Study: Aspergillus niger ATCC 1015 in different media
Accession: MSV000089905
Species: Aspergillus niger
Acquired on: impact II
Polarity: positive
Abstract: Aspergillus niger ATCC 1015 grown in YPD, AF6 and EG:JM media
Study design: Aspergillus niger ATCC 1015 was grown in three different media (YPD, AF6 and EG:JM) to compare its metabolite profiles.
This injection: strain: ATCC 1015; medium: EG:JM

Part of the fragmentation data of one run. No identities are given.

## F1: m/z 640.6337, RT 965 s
mz_array = [640.634,507.318,605.425,329.319,311.311,606.430,405.322,371.318,509.315,312.320,623.444,562.753,330.326,508.317]
intensity_array = [1.000,0.215,0.195,0.141,0.127,0.125,0.056,0.048,0.042,0.040,0.037,0.034,0.032,0.032]

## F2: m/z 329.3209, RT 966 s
mz_array = [244.794,326.294,213.862,254.867,183.096,286.279,282.276,325.290,255.867,253.997,210.828,267.841,267.894,295.223]
intensity_array = [1.000,0.912,0.698,0.681,0.648,0.648,0.599,0.599,0.571,0.549,0.527,0.522,0.511,0.511]

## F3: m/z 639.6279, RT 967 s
mz_array = [639.631,329.322,311.311,605.427,507.318,371.315,606.430,508.318,312.312,330.324,623.437,387.312,282.277,608.431]
intensity_array = [1.000,0.084,0.077,0.074,0.061,0.039,0.027,0.026,0.024,0.021,0.020,0.020,0.018,0.017]

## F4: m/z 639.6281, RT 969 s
mz_array = [311.310,330.325,329.321,605.427,149.039,211.141,309.293,312.312,119.031,259.241,133.045,283.279,507.318,273.257]
intensity_array = [1.000,0.661,0.609,0.328,0.320,0.304,0.297,0.292,0.262,0.262,0.233,0.221,0.191,0.164]

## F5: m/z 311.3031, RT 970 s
mz_array = [256.261,196.877,172.858,155.099,133.918,171.874,225.007,182.023,278.946,191.063,208.962,221.145,244.061,221.904]
intensity_array = [1.000,0.771,0.755,0.637,0.533,0.489,0.481,0.474,0.459,0.452,0.452,0.452,0.452,0.444]

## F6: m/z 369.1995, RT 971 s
mz_array = [227.125,253.996,226.063,240.077,215.974,228.129,198.032,184.013,327.196,165.086,295.843,363.232,366.233,275.888]
intensity_array = [1.000,0.219,0.216,0.184,0.158,0.155,0.149,0.147,0.139,0.135,0.133,0.132,0.123,0.122]

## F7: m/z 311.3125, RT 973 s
mz_array = [256.261,168.863,213.901,261.880,162.828,237.878,225.809,241.880,208.833,227.882,210.872,214.964,232.074,207.827]
intensity_array = [1.000,0.515,0.495,0.461,0.422,0.413,0.388,0.340,0.315,0.315,0.306,0.301,0.301,0.291]

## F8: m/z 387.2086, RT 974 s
mz_array = [149.018,241.177,259.189,310.156,324.847,167.029,347.985,302.017,309.935,371.313,326.004,242.182,381.846,227.123]
intensity_array = [1.000,0.173,0.138,0.131,0.117,0.107,0.095,0.085,0.083,0.083,0.082,0.081,0.081,0.081]

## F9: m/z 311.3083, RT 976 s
mz_array = [256.261,200.856,168.864,164.868,162.828,225.843,190.825,178.825,181.879,233.910,123.990,196.100,251.832,186.973]
intensity_array = [1.000,0.382,0.362,0.285,0.205,0.205,0.196,0.179,0.179,0.162,0.159,0.157,0.157,0.155]

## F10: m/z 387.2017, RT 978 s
mz_array = [149.018,167.030,241.175,129.049,345.142,347.817,369.198,279.158,350.113,323.845,351.822,371.169,385.281,325.825]
intensity_array = [1.000,0.484,0.168,0.160,0.153,0.143,0.143,0.132,0.122,0.121,0.117,0.116,0.114,0.112]

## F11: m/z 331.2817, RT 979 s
mz_array = [254.864,270.277,271.801,248.855,236.833,231.054,201.952,249.182,213.072,227.933,267.840,210.086,256.862,190.927]
intensity_array = [1.000,0.946,0.587,0.581,0.569,0.563,0.551,0.503,0.473,0.455,0.455,0.443,0.437,0.431]

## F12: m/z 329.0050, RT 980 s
mz_array = [285.276,325.289,183.098,174.988,239.235,267.264,267.895,286.281,326.290,273.879,176.985,283.281,270.277,243.804]
intensity_array = [1.000,0.539,0.423,0.356,0.323,0.224,0.214,0.195,0.194,0.187,0.184,0.169,0.168,0.146]

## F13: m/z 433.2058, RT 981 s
mz_array = [397.191,310.158,397.226,240.077,356.199,374.173,338.191,392.184,356.162,415.239,396.269,308.163,256.261,415.203]
intensity_array = [1.000,0.962,0.660,0.571,0.562,0.490,0.472,0.385,0.363,0.333,0.300,0.292,0.260,0.238]

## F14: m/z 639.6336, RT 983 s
mz_array = [329.322,311.312,330.322,133.044,149.039,171.151,605.431,119.030,135.023,241.232,127.088,245.225,639.636,292.125]
intensity_array = [1.000,0.818,0.407,0.376,0.293,0.259,0.245,0.243,0.229,0.224,0.214,0.159,0.154,0.149]

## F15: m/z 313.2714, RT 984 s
mz_array = [256.260,279.229,239.146,310.310,254.864,254.242,281.245,225.042,273.874,277.212,257.265,295.225,230.889,255.834]
intensity_array = [1.000,0.227,0.197,0.158,0.150,0.141,0.140,0.131,0.128,0.128,0.119,0.114,0.101,0.101]

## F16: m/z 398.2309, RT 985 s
mz_array = [310.157,313.164,268.109,184.013,254.096,185.076,266.166,141.951,336.188,315.163,256.262,254.244,396.420,182.944]
intensity_array = [1.000,0.763,0.558,0.545,0.477,0.374,0.364,0.361,0.351,0.348,0.336,0.333,0.333,0.328]

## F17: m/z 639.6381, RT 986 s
mz_array = [639.632,605.429,329.322,606.432,311.310,507.320,508.319,312.314,405.324,330.326,371.317,403.342,607.429,149.038]
intensity_array = [1.000,0.115,0.095,0.094,0.079,0.068,0.064,0.055,0.051,0.028,0.026,0.026,0.024,0.023]

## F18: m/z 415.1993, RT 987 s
mz_array = [271.151,310.161,372.176,105.116,371.258,397.294,150.020,373.151,226.061,241.080,296.998,349.880,299.937,255.097]
intensity_array = [1.000,0.299,0.234,0.225,0.219,0.215,0.213,0.213,0.206,0.206,0.206,0.202,0.196,0.187]

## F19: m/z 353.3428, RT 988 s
mz_array = [227.196,212.144,121.094,206.965,199.849,129.104,169.923,127.087,280.134,172.854,219.975,217.955,219.936,224.099]
intensity_array = [1.000,0.769,0.750,0.635,0.532,0.526,0.519,0.487,0.487,0.481,0.468,0.461,0.455,0.449]

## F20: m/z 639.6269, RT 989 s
mz_array = [311.311,329.323,133.044,213.199,507.317,119.031,330.325,171.153,605.428,241.231,187.147,151.017,175.147,169.997]
intensity_array = [1.000,0.974,0.602,0.536,0.470,0.292,0.275,0.264,0.226,0.220,0.218,0.207,0.207,0.202]

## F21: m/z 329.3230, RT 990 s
mz_array = [285.277,282.277,183.098,286.282,246.858,283.173,326.293,285.824,201.951,174.988,329.320,252.993,303.288,272.885]
intensity_array = [1.000,0.327,0.274,0.236,0.232,0.216,0.204,0.201,0.199,0.183,0.177,0.174,0.163,0.151]

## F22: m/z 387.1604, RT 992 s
mz_array = [149.018,129.050,325.290,211.140,279.034,147.061,335.190,254.093,304.042,309.932,271.851,268.109,327.999,167.028]
intensity_array = [1.000,0.269,0.179,0.146,0.145,0.139,0.137,0.124,0.119,0.113,0.111,0.109,0.109,0.107]

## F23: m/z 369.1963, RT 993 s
mz_array = [227.124,253.997,228.126,240.080,129.049,327.208,215.973,268.855,121.060,327.869,225.154,183.097,184.018,331.104]
intensity_array = [1.000,0.583,0.353,0.291,0.264,0.222,0.198,0.196,0.193,0.153,0.152,0.150,0.146,0.146]

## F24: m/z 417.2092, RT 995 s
mz_array = [211.140,339.197,149.017,337.180,249.037,230.866,243.965,225.051,254.829,225.041,221.864,251.990,264.981,314.825]
intensity_array = [1.000,0.739,0.596,0.563,0.355,0.352,0.290,0.274,0.260,0.254,0.251,0.251,0.248,0.244]

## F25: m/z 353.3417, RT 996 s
mz_array = [227.195,172.858,336.195,189.860,143.121,190.867,211.141,189.164,267.075,194.873,225.838,258.866,188.938,135.110]
intensity_array = [1.000,0.793,0.745,0.724,0.697,0.669,0.669,0.642,0.586,0.531,0.503,0.503,0.483,0.462]

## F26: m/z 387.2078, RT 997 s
mz_array = [149.018,211.140,267.843,129.049,178.998,294.785,264.054,250.063,273.937,237.834,309.152,221.024,223.145,267.814]
intensity_array = [1.000,0.201,0.112,0.109,0.109,0.094,0.092,0.086,0.083,0.080,0.079,0.077,0.077,0.077]

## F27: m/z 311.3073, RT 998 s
mz_array = [168.864,256.262,164.869,263.904,185.889,235.837,196.859,225.837,169.864,208.999,132.074,152.995,159.003,184.858]
intensity_array = [1.000,0.986,0.558,0.530,0.373,0.359,0.346,0.346,0.318,0.295,0.286,0.272,0.272,0.272]

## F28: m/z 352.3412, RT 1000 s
mz_array = [143.187,211.142,285.086,336.199,280.130,162.828,191.101,248.036,268.861,179.948,191.079,216.865,252.132,214.049]
intensity_array = [1.000,0.873,0.467,0.447,0.437,0.416,0.401,0.396,0.396,0.350,0.345,0.335,0.325,0.320]

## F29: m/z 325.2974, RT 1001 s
mz_array = [279.091,201.042,242.798,172.857,162.827,216.797,190.838,180.840,231.059,200.864,207.828,229.947,193.127,176.980]
intensity_array = [1.000,0.495,0.462,0.430,0.415,0.368,0.365,0.347,0.321,0.303,0.260,0.256,0.235,0.231]

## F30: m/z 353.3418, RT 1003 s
mz_array = [227.198,113.073,211.140,242.960,162.985,249.255,280.132,221.223,313.026,214.891,264.054,172.857,310.345,201.968]
intensity_array = [1.000,0.580,0.492,0.477,0.471,0.420,0.415,0.409,0.409,0.404,0.383,0.373,0.363,0.357]
